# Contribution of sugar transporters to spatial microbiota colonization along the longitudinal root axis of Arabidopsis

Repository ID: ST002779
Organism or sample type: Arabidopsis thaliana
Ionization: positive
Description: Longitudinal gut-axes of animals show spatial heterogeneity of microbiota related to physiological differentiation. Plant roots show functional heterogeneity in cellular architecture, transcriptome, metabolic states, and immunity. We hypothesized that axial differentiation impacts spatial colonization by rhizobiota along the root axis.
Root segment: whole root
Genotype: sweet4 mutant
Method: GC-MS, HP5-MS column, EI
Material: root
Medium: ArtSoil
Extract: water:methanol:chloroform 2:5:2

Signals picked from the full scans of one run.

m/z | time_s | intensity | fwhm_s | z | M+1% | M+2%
475.0 | 1244 | 7.5e3 | 2 | 1 | 43 | -
461.0 | 1244 | 7.2e3 | 2 | 1 | 41 | -
403.0 | 1244 | 7.1e3 | 2 | 1 | 27 | -
206.1 | 1244 | 5.5e3 | 3 | - | - | -
326.0 | 1244 | 5.3e3 | 2 | - | - | -
353.1 | 1244 | 4.4e3 | 2 | - | - | -
248.9 | 1244 | 3.6e3 | 2 | 1 | 26 | -
384.9 | 1244 | 3.5e3 | 2 | - | - | -
473.0 | 1244 | 3.1e3 | 2 | - | - | -
414.1 | 1244 | 3.0e3 | 2 | - | - | -
487.1 | 1244 | 2.9e3 | 2 | 1 | 51 | -
235.0 | 1244 | 2.7e3 | 2 | - | - | -
505.1 | 1245 | 2.6e4 | 2 | 1 | 37 | 16
401.0 | 1245 | 2.3e4 | 2 | 1 | 36 | -
417.0 | 1245 | 7.6e3 | 2 | 1 | 33 | 14
489.1 | 1245 | 7.5e3 | 2 | 1 | 44 | -
280.1 | 1245 | 6.1e3 | 2 | - | - | -
193.0 | 1245 | 5.5e3 | 3 | 1 | 24 | -
413.1 | 1245 | 5.3e3 | 2 | - | - | -
459.0 | 1245 | 4.5e3 | 2 | - | - | -
535.0 | 1245 | 4.3e3 | 2 | 1 | 56 | -
577.2 | 1245 | 4.2e3 | 2 | 1 | 55 | -
340.0 | 1245 | 4.0e3 | 2 | - | - | -
533.0 | 1245 | 2.8e3 | 2 | 1 | 42 | -
251.0 | 1245 | 3.5e3 | 2 | - | - | -
491.1 | 1245 | 2.8e3 | 2 | 1 | 37 | -
462.9 | 1245 | 2.7e3 | 2 | 1 | 38 | -
204.1 | 1251 | 1.7e4 | 2 | - | - | -
361.2 | 1251 | 1.2e4 | 2 | 1 | 35 | 23
315.1 | 1256 | 7.3e3 | 2 | 1 | 28 | -
169.1 | 1256 | 1.3e4 | 2 | 1 | 20 | 13
196.0 | 1256 | 7.0e3 | 1 | - | - | -
271.1 | 1256 | 6.1e3 | 1 | - | - | -
243.1 | 1256 | 5.9e3 | 2 | 1 | 27 | -
451.1 | 1259 | 8.7e3 | 2 | - | - | -
373.0 | 1259 | 4.5e3 | 2 | - | - | -
452.1 | 1259 | 4.3e3 | 2 | - | - | -
389.0 | 1259 | 4.2e3 | 1 | - | - | -
529.2 | 1259 | 4.2e3 | 2 | - | - | -
187.1 | 1259 | 3.6e3 | 2 | - | - | -
156.0 | 1259 | 4.9e3 | 2 | - | - | -
467.1 | 1259 | 3.3e3 | 2 | 1 | 49 | 24
297.0 | 1260 | 2.7e3 | 2 | 1 | 25 | -
361.2 | 1260 | 1.5e4 | 2 | 1 | 35 | 20
312.1 | 1260 | 5.4e3 | 2 | - | - | -
271.1 | 1260 | 4.2e3 | 2 | 1 | 26 | -
225.0 | 1260 | 2.7e3 | 2 | 1 | 24 | -
169.0 | 1263 | 1.2e4 | 2 | 1 | 21 | 14
315.1 | 1263 | 9.3e3 | 2 | 1 | 31 | 21
197.0 | 1263 | 7.4e3 | 2 | 1 | 24 | 12
352.1 | 1263 | 5.6e3 | 2 | 1 | 34 | 13
258.1 | 1263 | 4.0e3 | 1 | - | - | -
241.0 | 1263 | 3.9e3 | 2 | - | - | -
255.0 | 1263 | 3.7e3 | 2 | - | - | -
259.0 | 1263 | 3.2e3 | 2 | - | - | -
211.0 | 1263 | 2.8e3 | 2 | - | - | -
256.0 | 1263 | 2.7e3 | 2 | - | - | -
299.0 | 1263 | 1.6e4 | 2 | 1 | 27 | 16
243.0 | 1263 | 4.5e3 | 2 | - | - | -
257.1 | 1263 | 3.4e3 | 2 | - | - | -
314.1 | 1263 | 2.7e3 | 2 | - | - | -
221.0 | 1266 | 5.5e3 | 2 | - | - | -
82.0 | 1267 | 3.3e3 | 2 | - | - | -
201.1 | 1267 | 1.5e4 | 2 | 1 | 20 | -
341.2 | 1267 | 9.8e3 | 2 | 1 | 32 | -
97.0 | 1267 | 8.0e3 | 2 | - | - | -
213.1 | 1267 | 7.4e3 | 2 | 1 | 20 | 28
111.1 | 1267 | 7.4e3 | 2 | - | - | -
71.1 | 1267 | 7.4e3 | 2 | - | - | -
83.1 | 1267 | 7.0e3 | 2 | - | - | -
145.0 | 1267 | 5.6e3 | 2 | - | - | -
98.0 | 1267 | 5.4e3 | 2 | - | - | -
95.1 | 1267 | 4.8e3 | 2 | - | - | -
143.0 | 1267 | 4.7e3 | 2 | - | - | -
139.1 | 1267 | 4.3e3 | 2 | - | - | -
70.1 | 1267 | 4.3e3 | 2 | - | - | -
229.1 | 1267 | 3.9e3 | 2 | - | - | -
157.0 | 1267 | 3.7e3 | 2 | - | - | -
109.1 | 1267 | 3.6e3 | 2 | - | - | -
112.1 | 1267 | 3.6e3 | 2 | - | - | -
84.0 | 1267 | 3.4e3 | 2 | - | - | -
246.1 | 1267 | 3.4e3 | 2 | - | - | -
172.0 | 1267 | 2.9e3 | 1 | - | - | -
123.1 | 1267 | 2.7e3 | 2 | - | - | -
267.2 | 1267 | 2.7e4 | 1 | 1 | 23 | -
357.3 | 1267 | 8.9e3 | 1 | 1 | 28 | -
247.1 | 1267 | 7.1e3 | 1 | 1 | 26 | -
159.0 | 1267 | 4.6e3 | 2 | 1 | 18 | -
156.0 | 1267 | 3.4e3 | 2 | - | - | -
117.0 | 1271 | 1.1e4 | 3 | 1 | 16 | -
95.1 | 1271 | 6.1e3 | 3 | - | - | -
84.0 | 1271 | 4.5e3 | 3 | - | - | -
201.1 | 1272 | 1.8e4 | 3 | 1 | 21 | -
341.2 | 1272 | 1.4e4 | 3 | 1 | 29 | -
357.3 | 1272 | 1.1e4 | 3 | 1 | 34 | -
83.1 | 1272 | 9.0e3 | 3 | - | - | -
97.1 | 1272 | 8.9e3 | 3 | - | - | -
71.1 | 1272 | 8.6e3 | 3 | - | - | -
159.0 | 1272 | 8.3e3 | 2 | 1 | 17 | -
247.1 | 1272 | 7.7e3 | 2 | 1 | 23 | -
145.1 | 1272 | 7.5e3 | 2 | - | - | -
85.1 | 1272 | 7.5e3 | 3 | - | - | -
98.1 | 1272 | 6.2e3 | 3 | - | - | -
70.1 | 1272 | 6.1e3 | 2 | - | - | -
113.1 | 1272 | 5.9e3 | 3 | - | - | -
143.0 | 1272 | 5.8e3 | 3 | 1 | 19 | -
231.1 | 1272 | 5.7e3 | 2 | - | - | -
132.0 | 1272 | 5.7e3 | 3 | - | - | -
246.1 | 1272 | 5.5e3 | 2 | - | - | -
139.1 | 1272 | 4.8e3 | 3 | - | - | -
99.1 | 1272 | 4.4e3 | 3 | - | - | -
228.1 | 1272 | 4.4e3 | 2 | - | - | -
157.0 | 1272 | 4.3e3 | 3 | - | - | -
82.1 | 1272 | 3.8e3 | 3 | - | - | -
123.1 | 1272 | 3.7e3 | 3 | - | - | -
171.0 | 1272 | 3.6e3 | 3 | - | - | -
325.2 | 1272 | 3.4e3 | 3 | - | - | -
125.1 | 1272 | 2.8e3 | 3 | - | - | -
129.0 | 1272 | 1.4e4 | 3 | - | - | -
111.1 | 1272 | 1.2e4 | 3 | - | - | -
213.1 | 1272 | 8.3e3 | 2 | 1 | 25 | -
169.1 | 1272 | 7.1e3 | 3 | - | - | -
229.1 | 1272 | 5.5e3 | 3 | - | - | -
112.1 | 1272 | 5.1e3 | 3 | - | - | -
109.1 | 1272 | 4.5e3 | 3 | - | - | -
173.0 | 1272 | 4.3e3 | 3 | - | - | -
172.1 | 1272 | 4.1e3 | 2 | - | - | -
170.1 | 1272 | 3.8e3 | 3 | - | - | -
67.0 | 1272 | 3.4e3 | 4 | - | - | -
497.4 | 1272 | 3.3e3 | 3 | 1 | 43 | 13
215.1 | 1272 | 3.2e3 | 3 | - | - | -
266.2 | 1272 | 3.1e3 | 3 | - | - | -
81.0 | 1272 | 4.8e3 | 3 | - | - | -
324.2 | 1273 | 4.2e3 | 2 | - | - | -
395.3 | 1273 | 3.1e3 | 2 | 1 | 31 | -
185.1 | 1273 | 1.0e4 | 2 | 1 | 21 | 10
156.1 | 1273 | 5.2e3 | 3 | - | - | -
414.3 | 1273 | 3.0e3 | 2 | - | - | -
332.1 | 1280 | 4.0e3 | 2 | - | - | -
324.1 | 1281 | 5.1e3 | 2 | - | - | -
361.1 | 1281 | 8.4e3 | 3 | 1 | 33 | -
103.0 | 1284 | 1.3e4 | 2 | 1 | 15 | -
179.0 | 1284 | 7.8e3 | 2 | 1 | 22 | -
159.0 | 1284 | 3.4e3 | 2 | - | - | -
229.1 | 1284 | 2.8e3 | 2 | - | - | -
331.1 | 1284 | 6.8e3 | 2 | - | - | -
119.0 | 1284 | 6.2e3 | 2 | - | - | -
233.1 | 1284 | 5.4e3 | 2 | - | - | -
137.0 | 1284 | 4.9e3 | 2 | - | - | -
305.1 | 1284 | 4.0e3 | 2 | - | - | -
157.0 | 1284 | 4.0e3 | 2 | - | - | -
203.0 | 1284 | 3.5e3 | 2 | - | - | -
173.0 | 1284 | 3.3e3 | 2 | - | - | -
220.0 | 1284 | 3.0e3 | 2 | - | - | -
263.1 | 1284 | 3.0e3 | 2 | - | - | -
139.0 | 1284 | 2.9e3 | 2 | - | - | -
333.1 | 1284 | 2.7e3 | 2 | - | - | -
189.0 | 1284 | 6.1e3 | 2 | - | - | -
319.1 | 1284 | 5.9e3 | 2 | 1 | 30 | 21
257.1 | 1285 | 3.5e3 | 3 | - | - | -
249.0 | 1288 | 3.2e3 | 3 | - | - | -
340.0 | 1288 | 3.7e3 | 2 | - | - | -
251.0 | 1288 | 3.2e3 | 2 | 1 | 29 | -
87.0 | 1288 | 2.8e3 | 3 | - | - | -
267.0 | 1288 | 2.7e4 | 2 | 1 | 30 | 21
327.0 | 1288 | 1.7e4 | 2 | 1 | 34 | 25
325.0 | 1288 | 1.2e4 | 2 | 1 | 36 | -
399.0 | 1288 | 9.5e3 | 2 | 1 | 42 | -
339.0 | 1288 | 9.4e3 | 2 | - | - | -
145.1 | 1288 | 7.6e3 | 2 | - | - | -
461.0 | 1288 | 6.5e3 | 2 | 1 | 39 | -
489.1 | 1288 | 6.4e3 | 2 | 1 | 45 | -
206.0 | 1288 | 5.1e3 | 2 | - | - | -
413.1 | 1288 | 4.6e3 | 2 | - | - | -
535.0 | 1288 | 4.4e3 | 2 | 1 | 37 | 26
459.0 | 1288 | 4.1e3 | 2 | - | - | -
385.0 | 1288 | 3.1e3 | 2 | 1 | 34 | -
579.2 | 1288 | 3.0e3 | 2 | 1 | 44 | 22
505.2 | 1288 | 2.3e4 | 2 | 1 | 35 | 13
415.1 | 1288 | 2.2e4 | 2 | 1 | 40 | -
401.0 | 1288 | 2.1e4 | 2 | 1 | 37 | 27
265.0 | 1288 | 1.4e4 | 2 | 1 | 31 | -
205.0 | 1288 | 1.2e4 | 2 | - | - | -
279.1 | 1288 | 1.1e4 | 2 | - | - | -
417.0 | 1288 | 7.0e3 | 2 | 1 | 31 | 15
475.0 | 1288 | 6.2e3 | 2 | 1 | 47 | -
280.1 | 1288 | 5.9e3 | 2 | - | - | -
353.1 | 1288 | 4.3e3 | 2 | - | - | -
487.1 | 1288 | 2.7e3 | 2 | - | - | -
577.2 | 1288 | 5.9e3 | 2 | 1 | 57 | -
105.0 | 1296 | 6.4e3 | 3 | - | - | -
297.1 | 1296 | 5.3e3 | 2 | 1 | 32 | -
93.0 | 1296 | 2.9e3 | 3 | - | - | -
357.1 | 1297 | 8.3e3 | 2 | 1 | 27 | -
239.1 | 1297 | 8.2e3 | 2 | 1 | 21 | 22
137.1 | 1297 | 6.4e3 | 2 | - | - | -
159.0 | 1297 | 4.5e3 | 2 | - | - | -
361.2 | 1297 | 7.9e3 | 4 | 1 | 34 | -
257.1 | 1297 | 5.4e3 | 2 | 1 | 24 | -
189.0 | 1297 | 6.9e3 | 3 | - | - | -
